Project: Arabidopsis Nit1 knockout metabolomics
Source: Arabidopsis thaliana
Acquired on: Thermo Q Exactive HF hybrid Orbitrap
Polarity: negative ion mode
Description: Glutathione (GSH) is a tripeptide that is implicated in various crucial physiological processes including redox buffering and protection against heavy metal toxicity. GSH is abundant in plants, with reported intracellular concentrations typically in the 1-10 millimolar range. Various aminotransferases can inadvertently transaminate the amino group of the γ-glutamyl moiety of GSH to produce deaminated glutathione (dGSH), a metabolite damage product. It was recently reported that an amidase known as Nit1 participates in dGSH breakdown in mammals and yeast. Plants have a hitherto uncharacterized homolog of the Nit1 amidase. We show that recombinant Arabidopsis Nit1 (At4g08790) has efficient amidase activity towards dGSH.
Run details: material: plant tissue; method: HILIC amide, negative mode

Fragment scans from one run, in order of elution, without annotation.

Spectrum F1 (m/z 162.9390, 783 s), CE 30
| m/e | height |
| ----- | ----- |
| 61.9870 | 999 |
| 116.9199 | 34 |

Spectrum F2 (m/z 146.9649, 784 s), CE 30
| m/e | height |
| ----- | ----- |
| 61.9870 | 999 |

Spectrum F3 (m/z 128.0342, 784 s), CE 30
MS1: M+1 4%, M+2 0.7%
| m/e | height |
| ----- | ----- |
| 122.8116 | 25 |
| 128.0341 | 999 |

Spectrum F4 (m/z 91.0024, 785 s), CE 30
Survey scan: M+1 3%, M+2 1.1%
| m/e | height |
| ----- | ----- |
| 73.7662 | 999 |
| 88.7151 | 942 |

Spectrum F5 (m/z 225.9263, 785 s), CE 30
| m/e | height |
| ----- | ----- |
| 61.9870 | 999 |
| 225.9265 | 636 |

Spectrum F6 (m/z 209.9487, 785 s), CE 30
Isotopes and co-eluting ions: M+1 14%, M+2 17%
| m/e | height |
| ----- | ----- |
| 61.9870 | 999 |
| 209.9486 | 744 |

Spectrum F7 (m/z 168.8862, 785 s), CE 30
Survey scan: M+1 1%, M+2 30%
| m/e | height |
| ----- | ----- |
| 61.9870 | 100 |
| 122.8931 | 999 |

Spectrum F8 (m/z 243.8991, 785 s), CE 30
| m/e | height |
| ----- | ----- |
| 61.9870 | 999 |
| 151.9134 | 29 |
| 197.9059 | 414 |
| 215.9205 | 27 |
| 243.8995 | 420 |

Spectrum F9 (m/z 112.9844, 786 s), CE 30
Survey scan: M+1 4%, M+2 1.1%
| m/e | height |
| ----- | ----- |
| 58.3159 | 460 |
| 66.9130 | 455 |
| 67.1870 | 473 |
| 68.9946 | 999 |
| 90.0395 | 479 |

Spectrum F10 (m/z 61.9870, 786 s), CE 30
| m/e | height |
| ----- | ----- |
| 61.9870 | 999 |

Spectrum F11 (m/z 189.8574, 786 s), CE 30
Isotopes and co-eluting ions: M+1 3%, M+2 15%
| m/e | height |
| ----- | ----- |
| 61.9870 | 162 |
| 143.8642 | 999 |
| 161.8748 | 453 |
| 189.8577 | 152 |

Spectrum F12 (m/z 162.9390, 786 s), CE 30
| m/e | height |
| ----- | ----- |
| 61.9870 | 999 |
| 116.9200 | 29 |

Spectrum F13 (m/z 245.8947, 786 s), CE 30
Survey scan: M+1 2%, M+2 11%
| m/e | height |
| ----- | ----- |
| 61.9870 | 999 |
| 199.9012 | 372 |
| 245.8947 | 422 |

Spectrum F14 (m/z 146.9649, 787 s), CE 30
| m/e | height |
| ----- | ----- |
| 61.9870 | 999 |

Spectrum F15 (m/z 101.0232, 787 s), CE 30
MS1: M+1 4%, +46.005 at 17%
| m/e | height |
| ----- | ----- |
| 59.0126 | 779 |
| 73.0283 | 999 |
| 89.0704 | 171 |
| 101.0232 | 256 |

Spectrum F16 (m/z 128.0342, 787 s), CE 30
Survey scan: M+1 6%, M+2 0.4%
| m/e | height |
| ----- | ----- |
| 98.7707 | 31 |
| 128.0341 | 999 |

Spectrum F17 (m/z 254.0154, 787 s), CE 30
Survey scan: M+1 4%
| m/e | height |
| ----- | ----- |
| 61.9870 | 999 |
| 62.8003 | 32 |
| 98.3389 | 28 |
| 217.8509 | 50 |

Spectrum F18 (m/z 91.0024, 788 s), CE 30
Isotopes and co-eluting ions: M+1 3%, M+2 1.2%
| m/e | height |
| ----- | ----- |
| 56.8263 | 940 |
| 58.4144 | 999 |

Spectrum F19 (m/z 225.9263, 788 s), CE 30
| m/e | height |
| ----- | ----- |
| 61.9870 | 999 |
| 225.9265 | 607 |

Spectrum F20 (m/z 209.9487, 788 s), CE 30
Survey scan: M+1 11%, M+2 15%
| m/e | height |
| ----- | ----- |
| 61.9870 | 999 |
| 209.9487 | 741 |

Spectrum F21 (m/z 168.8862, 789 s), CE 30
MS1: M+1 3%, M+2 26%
| m/e | height |
| ----- | ----- |
| 61.9870 | 84 |
| 122.8931 | 999 |

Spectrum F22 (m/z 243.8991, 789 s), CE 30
| m/e | height |
| ----- | ----- |
| 61.9870 | 999 |
| 151.9136 | 22 |
| 197.9060 | 415 |
| 215.9201 | 21 |
| 217.2505 | 20 |
| 243.8994 | 407 |

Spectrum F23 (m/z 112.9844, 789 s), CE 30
| m/e | height |
| ----- | ----- |
| 56.9416 | 284 |
| 68.9943 | 999 |
| 73.3177 | 257 |
| 78.5735 | 298 |
| 97.6471 | 299 |
| 104.5761 | 272 |

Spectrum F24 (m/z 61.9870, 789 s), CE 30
| m/e | height |
| ----- | ----- |
| 61.9870 | 999 |

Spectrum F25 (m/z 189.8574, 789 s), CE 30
| m/e | height |
| ----- | ----- |
| 61.9870 | 177 |
| 143.8642 | 999 |
| 161.8750 | 456 |
| 189.8574 | 147 |

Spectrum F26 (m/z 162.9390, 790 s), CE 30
| m/e | height |
| ----- | ----- |
| 61.9870 | 999 |
| 116.9199 | 31 |

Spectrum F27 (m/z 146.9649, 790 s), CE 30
| m/e | height |
| ----- | ----- |
| 61.9870 | 999 |

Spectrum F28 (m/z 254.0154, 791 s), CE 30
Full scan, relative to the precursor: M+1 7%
| m/e | height |
| ----- | ----- |
| 61.9870 | 999 |
| 72.4858 | 28 |
| 144.9557 | 27 |
| 215.6560 | 132 |
| 217.8506 | 56 |

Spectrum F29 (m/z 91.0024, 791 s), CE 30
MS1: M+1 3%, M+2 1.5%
| m/e | height |
| ----- | ----- |
| 59.7697 | 933 |
| 77.6695 | 999 |

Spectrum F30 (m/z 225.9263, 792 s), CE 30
| m/e | height |
| ----- | ----- |
| 61.9870 | 999 |
| 225.9264 | 588 |

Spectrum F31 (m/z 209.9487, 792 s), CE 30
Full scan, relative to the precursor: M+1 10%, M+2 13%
| m/e | height |
| ----- | ----- |
| 61.9870 | 999 |
| 209.9488 | 678 |

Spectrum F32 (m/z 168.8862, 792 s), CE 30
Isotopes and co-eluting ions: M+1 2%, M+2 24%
| m/e | height |
| ----- | ----- |
| 61.9871 | 89 |
| 122.8931 | 999 |

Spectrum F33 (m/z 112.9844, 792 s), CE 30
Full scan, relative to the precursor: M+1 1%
| m/e | height |
| ----- | ----- |
| 56.5524 | 920 |
| 65.8021 | 791 |
| 68.9943 | 999 |

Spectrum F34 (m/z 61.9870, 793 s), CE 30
| m/e | height |
| ----- | ----- |
| 61.9870 | 999 |

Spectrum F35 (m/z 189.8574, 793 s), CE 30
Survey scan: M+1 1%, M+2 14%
| m/e | height |
| ----- | ----- |
| 61.9870 | 188 |
| 143.8642 | 999 |
| 161.8749 | 456 |
| 189.8579 | 154 |

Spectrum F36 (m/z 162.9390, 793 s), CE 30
| m/e | height |
| ----- | ----- |
| 61.9870 | 999 |
| 116.9196 | 30 |

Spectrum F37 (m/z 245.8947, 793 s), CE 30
| m/e | height |
| ----- | ----- |
| 61.9870 | 999 |
| 199.9013 | 372 |
| 245.8949 | 403 |

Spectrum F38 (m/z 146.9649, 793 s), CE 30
| m/e | height |
| ----- | ----- |
| 61.9870 | 999 |

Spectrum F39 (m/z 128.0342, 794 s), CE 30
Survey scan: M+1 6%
| m/e | height |
| ----- | ----- |
| 118.8164 | 20 |
| 128.0342 | 999 |

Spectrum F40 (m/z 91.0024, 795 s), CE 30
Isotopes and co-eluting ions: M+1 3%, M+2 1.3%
| m/e | height |
| ----- | ----- |
| 51.9689 | 999 |
| 56.9278 | 807 |
| 57.9205 | 932 |
| 59.0518 | 779 |
| 70.0370 | 928 |
| 89.0394 | 869 |

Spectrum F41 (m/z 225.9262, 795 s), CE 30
| m/e | height |
| ----- | ----- |
| 61.9870 | 999 |
| 225.9265 | 654 |

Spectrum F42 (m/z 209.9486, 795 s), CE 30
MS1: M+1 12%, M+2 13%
| m/e | height |
| ----- | ----- |
| 61.9870 | 999 |
| 209.9487 | 772 |

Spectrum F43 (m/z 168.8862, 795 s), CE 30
| m/e | height |
| ----- | ----- |
| 61.9870 | 99 |
| 122.8931 | 999 |

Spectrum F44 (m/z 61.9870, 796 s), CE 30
| m/e | height |
| ----- | ----- |
| 61.9870 | 999 |

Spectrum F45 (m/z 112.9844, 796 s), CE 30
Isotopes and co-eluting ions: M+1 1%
| m/e | height |
| ----- | ----- |
| 51.0606 | 908 |
| 68.9943 | 999 |
| 97.9288 | 951 |

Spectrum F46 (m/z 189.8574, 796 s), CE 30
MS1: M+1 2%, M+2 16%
| m/e | height |
| ----- | ----- |
| 61.9870 | 148 |
| 143.8642 | 999 |
| 161.8749 | 461 |
| 189.8574 | 128 |

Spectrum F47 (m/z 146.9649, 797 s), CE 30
| m/e | height |
| ----- | ----- |
| 61.9870 | 999 |

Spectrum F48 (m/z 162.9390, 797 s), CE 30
| m/e | height |
| ----- | ----- |
| 61.9870 | 999 |
| 116.9197 | 24 |

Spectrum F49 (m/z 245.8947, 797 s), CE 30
| m/e | height |
| ----- | ----- |
| 61.9870 | 999 |
| 199.9010 | 388 |
| 245.8948 | 367 |

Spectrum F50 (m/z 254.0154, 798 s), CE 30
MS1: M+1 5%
| m/e | height |
| ----- | ----- |
| 61.9870 | 999 |
| 63.6918 | 26 |
| 76.0115 | 25 |
| 127.9680 | 32 |
| 146.7298 | 32 |
| 168.3751 | 29 |
| 201.6637 | 35 |

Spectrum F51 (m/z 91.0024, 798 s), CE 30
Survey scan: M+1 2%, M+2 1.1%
| m/e | height |
| ----- | ----- |
| 52.5560 | 999 |

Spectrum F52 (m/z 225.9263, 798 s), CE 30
| m/e | height |
| ----- | ----- |
| 61.9870 | 999 |
| 225.9264 | 623 |

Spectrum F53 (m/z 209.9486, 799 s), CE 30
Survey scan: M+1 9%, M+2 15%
| m/e | height |
| ----- | ----- |
| 61.9870 | 999 |
| 209.9487 | 719 |

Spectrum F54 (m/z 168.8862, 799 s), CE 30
| m/e | height |
| ----- | ----- |
| 61.9871 | 114 |
| 122.8931 | 999 |

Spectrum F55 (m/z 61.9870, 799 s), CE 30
| m/e | height |
| ----- | ----- |
| 61.9870 | 999 |

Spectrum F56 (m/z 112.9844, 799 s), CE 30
| m/e | height |
| ----- | ----- |
| 68.9946 | 999 |
| 83.4916 | 427 |
| 88.5177 | 398 |

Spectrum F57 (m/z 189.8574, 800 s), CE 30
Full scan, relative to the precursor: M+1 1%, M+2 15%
| m/e | height |
| ----- | ----- |
| 61.9870 | 182 |
| 143.8642 | 999 |
| 161.8750 | 490 |
| 189.8580 | 149 |

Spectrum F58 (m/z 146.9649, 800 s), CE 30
| m/e | height |
| ----- | ----- |
| 61.9870 | 999 |

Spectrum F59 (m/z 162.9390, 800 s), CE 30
| m/e | height |
| ----- | ----- |
| 61.9870 | 999 |
| 116.9198 | 30 |

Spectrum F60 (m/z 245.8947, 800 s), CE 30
| m/e | height |
| ----- | ----- |
| 61.9870 | 999 |
| 199.9013 | 384 |
| 245.8945 | 360 |

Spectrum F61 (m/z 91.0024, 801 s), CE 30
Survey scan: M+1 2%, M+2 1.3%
| m/e | height |
| ----- | ----- |
| 79.9428 | 999 |

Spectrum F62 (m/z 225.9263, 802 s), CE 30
| m/e | height |
| ----- | ----- |
| 61.9870 | 999 |
| 216.1502 | 26 |
| 225.9264 | 639 |

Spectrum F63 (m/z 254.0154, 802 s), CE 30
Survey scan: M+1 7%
| m/e | height |
| ----- | ----- |
| 61.9870 | 999 |
| 65.5416 | 26 |
| 65.7029 | 28 |
| 80.2055 | 26 |
| 89.4134 | 27 |
| 98.6698 | 29 |
| 98.8034 | 28 |
| 113.7907 | 28 |
| 133.4692 | 30 |
| 178.4955 | 32 |
| 185.0126 | 27 |
| 217.8510 | 35 |
| 231.3604 | 27 |

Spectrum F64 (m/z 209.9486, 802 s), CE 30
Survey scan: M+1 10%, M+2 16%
| m/e | height |
| ----- | ----- |
| 61.9870 | 999 |
| 209.9487 | 683 |

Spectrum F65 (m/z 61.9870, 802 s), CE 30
| m/e | height |
| ----- | ----- |
| 61.9870 | 999 |

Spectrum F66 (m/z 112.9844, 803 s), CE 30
| m/e | height |
| ----- | ----- |
| 61.3989 | 572 |
| 62.3309 | 584 |
| 68.9945 | 999 |
| 85.7116 | 769 |

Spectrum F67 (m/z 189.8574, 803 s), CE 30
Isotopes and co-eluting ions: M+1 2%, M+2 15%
| m/e | height |
| ----- | ----- |
| 61.9870 | 176 |
| 143.8642 | 999 |
| 161.8749 | 520 |
| 189.8577 | 136 |

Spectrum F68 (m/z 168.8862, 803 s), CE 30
| m/e | height |
| ----- | ----- |
| 61.9870 | 87 |
| 122.8931 | 999 |

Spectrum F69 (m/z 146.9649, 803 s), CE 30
| m/e | height |
| ----- | ----- |
| 61.9870 | 999 |

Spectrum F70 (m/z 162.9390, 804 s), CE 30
| m/e | height |
| ----- | ----- |
| 61.9870 | 999 |
| 116.9195 | 26 |

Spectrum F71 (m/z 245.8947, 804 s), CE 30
| m/e | height |
| ----- | ----- |
| 61.9870 | 999 |
| 199.9011 | 368 |
| 245.8949 | 422 |

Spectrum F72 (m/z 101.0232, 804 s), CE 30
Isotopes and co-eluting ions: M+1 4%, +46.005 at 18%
| m/e | height |
| ----- | ----- |
| 59.0125 | 662 |
| 65.9374 | 159 |
| 73.0281 | 999 |
| 91.1275 | 168 |

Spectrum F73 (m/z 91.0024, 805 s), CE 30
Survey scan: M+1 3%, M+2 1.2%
| m/e | height |
| ----- | ----- |
| 53.5079 | 981 |
| 54.9133 | 884 |
| 66.7348 | 999 |
| 79.1177 | 995 |

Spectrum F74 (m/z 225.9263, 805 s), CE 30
| m/e | height |
| ----- | ----- |
| 61.9870 | 999 |
| 225.9264 | 630 |
